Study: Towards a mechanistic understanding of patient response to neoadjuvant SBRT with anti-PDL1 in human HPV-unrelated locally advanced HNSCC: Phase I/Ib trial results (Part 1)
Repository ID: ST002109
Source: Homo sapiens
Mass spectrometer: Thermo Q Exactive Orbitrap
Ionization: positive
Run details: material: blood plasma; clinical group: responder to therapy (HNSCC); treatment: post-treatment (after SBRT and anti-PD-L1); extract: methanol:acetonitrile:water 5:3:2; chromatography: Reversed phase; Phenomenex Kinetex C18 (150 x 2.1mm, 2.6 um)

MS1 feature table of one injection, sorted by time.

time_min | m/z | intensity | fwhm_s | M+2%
0.62 | 731.841 | 3.0e5 | 1 | -
0.62 | 459.940 | 2.8e5 | 1 | -
0.62 | 629.861 | 2.3e5 | 3 | -
0.62 | 575.105 | 2.2e5 | 2 | 43
0.62 | 901.810 | 2.1e5 | 2 | -
0.62 | 122.925 | 2.1e5 | 2 | -
0.62 | 663.854 | 2.1e5 | 2 | -
0.62 | 199.990 | 2.1e5 | 2 | -
0.62 | 189.134 | 2.1e5 | 2 | -
0.62 | 391.952 | 1.9e5 | 2 | -
0.62 | 312.999 | 1.6e5 | 1 | -
0.62 | 170.092 | 1.5e5 | 3 | -
0.62 | 802.926 | 1.4e5 | 1 | -
0.62 | 84.912 | 1.4e5 | 2 | -
0.62 | 101.004 | 1.1e5 | 3 | -
0.62 | 228.878 | 1.1e5 | 2 | -
0.62 | 195.099 | 1.1e5 | 3 | -
0.62 | 489.950 | 1.0e5 | 1 | -
0.62 | 187.013 | 9.5e4 | 3 | -
0.62 | 394.874 | 9.4e4 | 1 | -
0.62 | 598.964 | 3.0e5 | 1 | -
0.62 | 694.831 | 2.8e5 | 1 | -
0.62 | 762.819 | 2.5e5 | 1 | -
0.62 | 473.955 | 1.8e5 | 1 | -
0.62 | 305.960 | 1.5e5 | 2 | -
0.62 | 82.027 | 1.2e5 | 3 | -
0.63 | 241.008 | 3.2e5 | 2 | -
0.63 | 286.907 | 2.9e5 | 1 | -
0.63 | 293.022 | 2.9e5 | 1 | -
0.63 | 150.932 | 2.4e5 | 1 | -
0.63 | 564.971 | 2.1e5 | 1 | -
0.63 | 166.047 | 1.3e5 | 2 | -
0.63 | 98.919 | 1.1e5 | 4 | -
0.63 | 308.954 | 3.3e5 | 2 | -
0.63 | 344.865 | 3.0e5 | 1 | -
0.63 | 263.013 | 3.0e5 | 5 | -
0.63 | 384.973 | 2.7e5 | 1 | -
0.63 | 382.057 | 2.1e5 | 1 | -
0.63 | 306.976 | 1.9e5 | 3 | -
0.63 | 359.091 | 1.8e5 | 1 | -
0.63 | 152.022 | 1.6e5 | 1 | -
0.63 | 376.942 | 1.4e5 | 1 | -
0.63 | 171.552 | 1.2e5 | 3 | -
0.63 | 320.034 | 1.1e5 | 2 | -
0.64 | 258.818 | 3.2e5 | 1 | -
0.64 | 175.058 | 3.2e5 | 1 | -
0.64 | 372.087 | 2.4e5 | 2 | -
0.64 | 139.531 | 2.4e5 | 2 | -
0.64 | 250.996 | 2.4e5 | 1 | -
0.64 | 126.055 | 2.1e5 | 1 | -
0.64 | 365.105 | 2.0e5 | 2 | -
0.64 | 380.922 | 1.9e5 | 2 | -
0.64 | 322.964 | 1.7e5 | 2 | -
0.64 | 220.557 | 1.3e5 | 2 | -
0.64 | 441.074 | 3.3e5 | 2 | -
0.64 | 179.048 | 3.2e5 | 2 | -
0.64 | 200.859 | 2.5e5 | 2 | -
0.64 | 89.507 | 9.0e4 | 3 | -
0.65 | 119.084 | 2.7e5 | 2 | -
0.65 | 134.027 | 2.7e5 | 1 | -
0.65 | 141.066 | 2.5e5 | 2 | -
0.65 | 157.097 | 2.4e5 | 2 | -
0.65 | 192.159 | 2.3e5 | 1 | -
0.65 | 124.898 | 2.1e5 | 5 | -
0.65 | 175.108 | 2.1e5 | 1 | -
0.65 | 284.995 | 2.1e5 | 5 | -
0.65 | 98.513 | 2.1e5 | 4 | -
0.65 | 235.079 | 2.1e5 | 1 | -
0.65 | 138.055 | 2.0e5 | 6 | -
0.65 | 126.895 | 2.0e5 | 5 | -
0.65 | 171.062 | 1.8e5 | 2 | -
0.65 | 201.030 | 1.8e5 | 2 | -
0.65 | 80.050 | 1.6e5 | 3 | -
0.65 | 249.045 | 1.4e5 | 2 | -
0.65 | 142.048 | 1.4e5 | 3 | -
0.65 | 99.044 | 1.4e5 | 2 | -
0.65 | 315.066 | 1.1e5 | 2 | -
0.65 | 255.046 | 9.4e4 | 3 | -
0.65 | 306.049 | 8.3e4 | 3 | -
0.65 | 211.019 | 8.3e4 | 2 | -
0.65 | 124.039 | 3.1e5 | 2 | -
0.65 | 174.014 | 3.1e5 | 1 | -
0.65 | 298.052 | 2.4e5 | 5 | -
0.65 | 217.154 | 2.4e5 | 1 | -
0.65 | 152.071 | 1.8e5 | 6 | -
0.65 | 88.040 | 1.8e5 | 5 | -
0.65 | 276.119 | 1.4e5 | 3 | -
0.65 | 137.987 | 1.3e5 | 1 | -
0.65 | 154.084 | 1.2e5 | 3 | -
0.65 | 178.009 | 1.1e5 | 3 | -
0.65 | 325.013 | 1.1e5 | 2 | -
0.65 | 251.013 | 1.0e5 | 1 | -
0.65 | 112.040 | 9.4e4 | 6 | -
0.65 | 87.056 | 7.2e4 | 3 | -
0.66 | 149.019 | 3.2e5 | 1 | -
0.66 | 154.990 | 3.0e5 | 4 | -
0.66 | 261.131 | 2.8e5 | 2 | -
0.66 | 210.050 | 2.1e5 | 2 | -
0.66 | 158.003 | 2.1e5 | 3 | -
0.66 | 141.959 | 1.7e5 | 3 | -
0.66 | 69.071 | 1.6e5 | 2 | -
0.66 | 178.134 | 1.6e5 | 2 | -
0.66 | 157.083 | 1.5e5 | 2 | -
0.66 | 100.113 | 1.4e5 | 2 | -
0.66 | 158.012 | 1.3e5 | 2 | -
0.66 | 134.045 | 1.2e5 | 3 | -
0.66 | 154.048 | 1.2e5 | 3 | -
0.66 | 188.035 | 1.2e5 | 1 | -
0.66 | 149.060 | 9.9e4 | 2 | -
0.66 | 131.049 | 8.3e4 | 3 | -
0.66 | 100.040 | 7.2e4 | 58 | -
0.66 | 97.029 | 5.6e4 | 5 | -
0.66 | 310.976 | 2.8e5 | 3 | -
0.66 | 227.079 | 2.3e5 | 2 | -
0.66 | 97.534 | 2.0e5 | 2 | -
0.66 | 114.055 | 2.0e5 | 12 | -
0.66 | 239.149 | 1.6e5 | 2 | -
0.66 | 249.061 | 1.3e5 | 2 | -
0.66 | 111.021 | 1.3e5 | 2 | -
0.66 | 232.154 | 1.2e5 | 2 | -
0.66 | 201.073 | 8.3e4 | 2 | -
0.66 | 243.027 | 7.1e4 | 4 | -
0.67 | 310.999 | 1.8e5 | 2 | -
0.67 | 172.956 | 1.6e5 | 10 | -
0.67 | 134.039 | 1.3e5 | 4 | -
0.67 | 153.066 | 1.2e5 | 4 | -
0.67 | 121.072 | 8.0e4 | 3 | -
0.67 | 170.117 | 5.3e4 | 6 | -
0.67 | 146.060 | 5.2e4 | 4 | -
0.68 | 224.885 | 2.7e5 | 2 | -
0.68 | 124.938 | 2.7e5 | 2 | -
0.68 | 218.984 | 2.5e5 | 5 | -
0.68 | 320.865 | 2.5e5 | 2 | -
0.68 | 120.966 | 2.5e5 | 5 | -
0.68 | 280.847 | 2.0e5 | 2 | -
0.68 | 171.076 | 2.0e5 | 5 | -
0.68 | 260.862 | 1.9e5 | 1 | -
0.68 | 180.087 | 1.9e5 | 5 | -
0.68 | 342.847 | 1.6e5 | 1 | -
0.68 | 614.776 | 1.6e5 | 2 | -
0.68 | 224.063 | 1.4e5 | 68 | -
0.68 | 244.896 | 1.4e5 | 1 | -
0.68 | 442.970 | 1.2e5 | 2 | -
0.68 | 181.026 | 1.2e5 | 5 | -
0.68 | 202.904 | 1.2e5 | 1 | -
0.68 | 181.071 | 1.1e5 | 10 | -
0.68 | 258.110 | 1.1e5 | 5 | -
0.68 | 382.966 | 1.1e5 | 2 | -
0.68 | 278.881 | 1.1e5 | 2 | -
0.68 | 508.188 | 1.0e5 | 9 | -
0.68 | 656.225 | 9.8e4 | 2 | -
0.68 | 312.952 | 8.9e4 | 2 | -
0.68 | 583.207 | 8.7e4 | 2 | -
0.68 | 404.847 | 8.3e4 | 2 | -
0.68 | 289.017 | 8.1e4 | 2 | -
0.68 | 240.180 | 7.8e4 | 3 | -
0.68 | 158.154 | 7.5e4 | 10 | -
0.68 | 420.988 | 7.3e4 | 2 | -
0.68 | 307.997 | 5.6e4 | 2 | -
0.68 | 195.968 | 5.3e4 | 6 | -
0.68 | 268.978 | 5.2e4 | 2 | -
0.68 | 261.037 | 1.4e5 | 3 | -
0.68 | 163.060 | 1.2e5 | 11 | -
0.68 | 360.883 | 8.5e4 | 3 | -
0.68 | 673.850 | 7.8e4 | 2 | -
0.68 | 198.010 | 6.6e4 | 5 | -
0.68 | 177.039 | 5.6e4 | 3 | -
0.68 | 175.913 | 4.9e4 | 2 | -
0.68 | 144.138 | 4.5e4 | 22 | -
0.69 | 582.207 | 1.2e5 | 6 | -
0.69 | 96.045 | 1.1e5 | 10 | -
0.69 | 75.045 | 5.1e4 | 4 | -
0.69 | 316.994 | 4.9e4 | 2 | -
0.69 | 171.149 | 2.0e5 | 11 | -
0.69 | 86.061 | 1.9e5 | 17 | -
0.69 | 146.081 | 1.9e5 | 14 | -
0.69 | 156.984 | 1.4e5 | 7 | -
0.69 | 338.902 | 4.5e4 | 4 | -
0.69 | 115.958 | 3.7e4 | 6 | -
0.69 | 185.128 | 3.2e4 | 2 | -
0.70 | 137.065 | 5.1e4 | 9 | -
0.70 | 113.108 | 3.6e4 | 6 | -
0.70 | 165.031 | 1.9e5 | 68 | -
0.70 | 84.056 | 1.7e5 | 64 | -
0.70 | 102.092 | 1.3e5 | 17 | -
0.70 | 100.989 | 1.0e5 | 4 | -
0.70 | 174.149 | 7.8e4 | 57 | -
0.70 | 98.061 | 6.0e4 | 66 | -
0.70 | 270.118 | 3.4e4 | 5 | -
0.70 | 185.117 | 3.2e4 | 7 | -
0.70 | 85.048 | 2.9e4 | 3 | -
0.71 | 97.077 | 1.6e5 | 11 | -
0.71 | 195.088 | 1.3e5 | 68 | -
0.71 | 84.058 | 1.2e5 | 6 | -
0.71 | 81.018 | 8.2e4 | 9 | -
0.71 | 118.050 | 7.7e4 | 10 | -
0.71 | 593.157 | 7.3e4 | 13 | -
0.71 | 178.086 | 6.1e4 | 16 | -
0.71 | 125.082 | 5.7e4 | 10 | -
0.71 | 187.071 | 5.2e4 | 16 | -
